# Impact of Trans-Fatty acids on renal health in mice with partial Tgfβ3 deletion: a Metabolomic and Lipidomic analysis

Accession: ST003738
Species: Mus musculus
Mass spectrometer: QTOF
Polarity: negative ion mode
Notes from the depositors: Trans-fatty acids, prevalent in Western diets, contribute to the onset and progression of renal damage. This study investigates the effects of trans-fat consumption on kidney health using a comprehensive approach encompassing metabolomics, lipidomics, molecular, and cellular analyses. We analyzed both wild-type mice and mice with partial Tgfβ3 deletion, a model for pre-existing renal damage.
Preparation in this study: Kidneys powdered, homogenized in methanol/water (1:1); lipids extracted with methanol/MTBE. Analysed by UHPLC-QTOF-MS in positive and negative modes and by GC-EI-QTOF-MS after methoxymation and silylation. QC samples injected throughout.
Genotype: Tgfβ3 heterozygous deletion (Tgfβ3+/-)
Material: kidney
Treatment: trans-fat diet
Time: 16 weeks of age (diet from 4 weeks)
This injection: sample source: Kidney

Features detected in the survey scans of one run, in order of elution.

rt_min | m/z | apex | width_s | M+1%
22.36 | 293.987 | 1.6e3 | 297 | -
22.36 | 202.940 | 1.4e3 | 41 | -
22.36 | 596.976 | 9.2e2 | 76 | -
22.38 | 790.957 | 1.9e3 | 136 | -
22.38 | 372.974 | 1.3e3 | 118 | -
22.38 | 796.741 | 9.9e2 | 18 | -
22.40 | 170.988 | 2.4e3 | 112 | -
22.40 | 806.979 | 1.1e3 | 245 | -
22.40 | 152.903 | 1.1e3 | 12 | -
22.40 | 176.909 | 9.7e2 | 9 | -
22.40 | 488.830 | 9.3e2 | 97 | -
22.40 | 576.863 | 8.8e2 | 9 | -
22.41 | 404.981 | 9.9e2 | 59 | -
22.41 | 233.945 | 9.7e2 | 26 | -
22.43 | 374.954 | 1.0e3 | 8 | -
22.45 | 224.997 | 1.1e3 | 15 | -
22.46 | 772.948 | 1.7e3 | 262 | -
22.46 | 538.965 | 9.9e2 | 83 | -
22.46 | 312.984 | 8.8e2 | 6 | -
22.48 | 340.984 | 9.8e2 | 121 | -
22.50 | 260.997 | 9.3e2 | 40 | -
22.51 | 1024.946 | 1.0e3 | 46 | -
22.51 | 138.906 | 9.4e2 | 39 | -
22.51 | 410.987 | 9.0e2 | 35 | -
22.53 | 94.995 | 2.4e3 | 85 | -
22.53 | 174.997 | 1.4e3 | 120 | -
22.53 | 474.978 | 1.3e3 | 204 | -
22.55 | 660.970 | 9.7e2 | 76 | -
22.55 | 134.987 | 9.0e2 | 15 | -
22.56 | 254.987 | 2.1e3 | 70 | -
22.56 | 178.977 | 1.2e3 | 26 | -
22.56 | 546.978 | 9.8e2 | 71 | -
22.58 | 510.981 | 1.1e3 | 123 | -
22.58 | 374.977 | 9.7e2 | 11 | -
22.60 | 308.976 | 1.1e3 | 11 | -
22.60 | 460.985 | 9.4e2 | 86 | -
22.60 | 388.874 | 9.3e2 | 55 | -
22.61 | 270.980 | 1.2e3 | 100 | -
22.61 | 778.955 | 1.1e3 | 93 | -
22.61 | 654.980 | 1.0e3 | 169 | -
22.61 | 398.884 | 9.0e2 | 53 | -
22.63 | 428.977 | 2.1e3 | 179 | -
22.63 | 940.947 | 1.7e3 | 232 | -
22.63 | 116.986 | 1.4e3 | 13 | -
22.63 | 560.977 | 1.1e3 | 290 | -
22.63 | 540.972 | 1.0e3 | 96 | -
22.63 | 263.867 | 9.2e2 | 15 | -
22.65 | 104.996 | 1.5e3 | 79 | -
22.65 | 310.961 | 8.8e2 | 12 | -
22.66 | 740.960 | 2.0e3 | 120 | -
22.66 | 186.980 | 1.7e3 | 60 | -
22.66 | 151.897 | 1.4e3 | 143 | -
22.66 | 324.992 | 1.2e3 | 84 | -
22.66 | 178.992 | 1.2e3 | 162 | -
22.68 | 722.952 | 1.6e3 | 263 | -
22.68 | 578.968 | 1.4e3 | 196 | -
22.68 | 804.972 | 1.3e3 | 297 | -
22.68 | 224.996 | 1.2e3 | 33 | -
22.68 | 312.984 | 1.1e3 | 29 | -
22.68 | 1046.943 | 9.5e2 | 11 | -
22.68 | 94.922 | 9.5e2 | 33 | -
22.70 | 294.987 | 3.4e3 | 159 | -
22.70 | 424.983 | 1.2e3 | 138 | -
22.70 | 306.916 | 8.8e2 | 28 | -
22.71 | 524.973 | 1.7e3 | 177 | -
22.71 | 94.981 | 1.5e3 | 135 | -
22.71 | 143.937 | 1.1e3 | 36 | -
22.71 | 213.015 | 8.7e2 | 12 | -
22.73 | 180.914 | 1.3e3 | 22 | -
22.73 | 120.991 | 1.1e3 | 75 | -
22.73 | 656.963 | 1.1e3 | 27 | -
22.73 | 526.975 | 1.0e3 | 67 | -
22.75 | 762.946 | 3.1e3 | 74 | -
22.75 | 478.974 | 1.7e3 | 179 | -
22.75 | 322.890 | 1.3e3 | 27 | -
22.75 | 145.896 | 1.2e3 | 227 | -
22.75 | 610.974 | 1.0e3 | 98 | -
22.75 | 1265.980 | 9.4e2 | 35 | -
22.76 | 512.964 | 3.8e3 | 56 | -
22.76 | 712.950 | 3.1e3 | 83 | -
22.76 | 462.967 | 2.6e3 | 57 | -
22.76 | 676.967 | 1.3e3 | 44 | -
22.76 | 139.891 | 1.1e3 | 21 | -
22.76 | 286.973 | 1.1e3 | 38 | -
22.76 | 842.955 | 9.2e2 | 81 | -
22.78 | 662.953 | 3.6e3 | 55 | -
22.78 | 794.621 | 3.2e3 | 12 | 62
22.78 | 258.981 | 2.6e3 | 133 | -
22.78 | 862.938 | 2.2e3 | 105 | -
22.78 | 962.932 | 1.7e3 | 97 | -
22.78 | 236.977 | 1.5e3 | 78 | -
22.78 | 574.969 | 1.2e3 | 205 | -
22.78 | 354.980 | 1.1e3 | 104 | -
22.78 | 1062.923 | 1.1e3 | 108 | -
22.78 | 756.960 | 9.9e2 | 10 | -
22.80 | 562.960 | 3.7e3 | 61 | 20
22.80 | 812.942 | 2.6e3 | 80 | -
22.80 | 131.996 | 2.1e3 | 127 | -
22.80 | 412.971 | 2.1e3 | 74 | -
22.80 | 674.959 | 1.4e3 | 191 | -
22.80 | 362.971 | 1.4e3 | 82 | -
22.80 | 1012.928 | 1.3e3 | 155 | -
22.80 | 203.940 | 9.5e2 | 16 | -
22.81 | 154.993 | 2.0e3 | 101 | -
22.81 | 912.935 | 2.0e3 | 58 | -
22.81 | 116.986 | 1.1e3 | 5 | -
22.81 | 450.977 | 1.1e3 | 93 | -
22.81 | 291.885 | 9.9e2 | 47 | -
22.81 | 266.151 | 9.8e2 | 86 | -
22.81 | 524.850 | 9.1e2 | 14 | -
22.81 | 1054.956 | 8.7e2 | 40 | -
22.83 | 208.984 | 2.9e3 | 106 | -
22.83 | 200.986 | 1.2e3 | 99 | -
22.83 | 576.973 | 1.1e3 | 87 | -
22.83 | 142.896 | 1.1e3 | 47 | -
22.83 | 256.895 | 9.7e2 | 15 | -
22.83 | 147.011 | 9.1e2 | 27 | -
22.85 | 180.900 | 1.6e3 | 23 | -
22.85 | 704.978 | 1.1e3 | 258 | -
22.85 | 626.970 | 1.1e3 | 142 | -
22.85 | 1024.933 | 1.0e3 | 27 | -
22.86 | 93.035 | 1.5e3 | 112 | -
22.86 | 304.983 | 1.3e3 | 109 | -
22.86 | 806.971 | 1.0e3 | 52 | -
22.86 | 375.844 | 1.0e3 | 24 | -
22.88 | 650.966 | 3.1e3 | 224 | -
22.88 | 731.956 | 3.0e3 | 680 | -
22.88 | 522.966 | 1.7e3 | 169 | -
22.88 | 640.967 | 1.5e3 | 123 | -
22.88 | 129.938 | 1.4e3 | 113 | -
22.88 | 374.987 | 1.2e3 | 88 | -
22.88 | 114.949 | 1.0e3 | 243 | -
22.90 | 160.989 | 3.1e3 | 121 | -
22.90 | 550.972 | 2.6e3 | 225 | -
22.90 | 422.971 | 1.7e3 | 132 | -
22.90 | 590.970 | 1.3e3 | 127 | -
22.90 | 628.964 | 1.1e3 | 211 | -
22.90 | 188.946 | 1.1e3 | 17 | -
22.90 | 290.936 | 9.2e2 | 42 | -
22.91 | 754.975 | 1.2e3 | 259 | -
22.91 | 728.958 | 1.2e3 | 183 | -
22.91 | 308.983 | 9.4e2 | 12 | -
22.91 | 269.131 | 8.8e2 | 82 | -
22.93 | 645.962 | 3.4e3 | 244 | -
22.93 | 95.952 | 1.4e3 | 142 | -
22.93 | 624.964 | 1.2e3 | 168 | -
22.93 | 724.870 | 8.9e2 | 17 | -
22.95 | 228.990 | 3.8e3 | 178 | -
22.95 | 690.964 | 1.7e3 | 123 | -
22.95 | 726.964 | 1.1e3 | 390 | -
22.96 | 327.184 | 1.0e3 | 16 | -
22.98 | 172.991 | 2.8e3 | 79 | -
22.98 | 696.967 | 1.4e3 | 225 | -
22.98 | 528.972 | 1.4e3 | 194 | -
22.98 | 1165.985 | 1.3e3 | 223 | -
22.98 | 706.960 | 9.3e2 | 77 | -
22.98 | 596.974 | 9.3e2 | 29 | -
23.00 | 622.958 | 1.8e3 | 209 | -
23.00 | 572.962 | 1.8e3 | 177 | -
23.00 | 202.940 | 1.4e3 | 11 | -
23.00 | 308.980 | 1.1e3 | 44 | -
23.00 | 678.961 | 1.1e3 | 258 | -
23.00 | 318.980 | 1.0e3 | 137 | -
23.01 | 328.983 | 3.4e3 | 200 | -
23.01 | 263.868 | 1.2e3 | 36 | -
23.01 | 756.958 | 9.7e2 | 23 | -
23.01 | 146.987 | 8.9e2 | 23 | -
23.03 | 890.950 | 1.9e3 | 187 | -
23.03 | 94.919 | 1.0e3 | 6 | -
23.03 | 185.925 | 9.6e2 | 38 | -
23.03 | 139.005 | 9.0e2 | 32 | -
23.05 | 378.981 | 2.7e3 | 148 | -
23.05 | 545.969 | 1.9e3 | 156 | -
23.05 | 472.968 | 1.8e3 | 148 | -
23.05 | 172.869 | 8.9e2 | 37 | -
23.06 | 681.960 | 3.6e3 | 470 | -
23.06 | 990.943 | 1.4e3 | 636 | -
23.06 | 796.960 | 1.2e3 | 628 | -
23.06 | 151.897 | 1.2e3 | 48 | -
23.06 | 157.999 | 8.8e2 | 30 | -
23.08 | 296.990 | 1.6e3 | 96 | -
23.08 | 324.887 | 1.1e3 | 38 | -
23.08 | 120.991 | 9.7e2 | 5 | -
23.08 | 340.983 | 8.9e2 | 12 | -
23.10 | 500.976 | 1.6e3 | 168 | -
23.10 | 372.975 | 1.5e3 | 67 | -
23.13 | 822.945 | 1.8e3 | 172 | -
23.13 | 532.017 | 1.3e3 | 74 | -
23.13 | 264.999 | 1.2e3 | 137 | -
23.13 | 145.893 | 9.1e2 | 13 | -
23.15 | 218.985 | 2.7e3 | 428 | -
23.15 | 846.957 | 1.2e3 | 686 | -
23.16 | 854.968 | 1.3e3 | 593 | -
23.16 | 385.981 | 1.2e3 | 73 | -
23.16 | 231.931 | 1.0e3 | 37 | -
23.16 | 94.920 | 1.0e3 | 29 | -
23.16 | 322.896 | 8.8e2 | 11 | -
23.18 | 600.969 | 3.0e3 | 204 | -
23.20 | 362.969 | 1.2e3 | 36 | -
23.20 | 371.900 | 8.6e2 | 25 | -
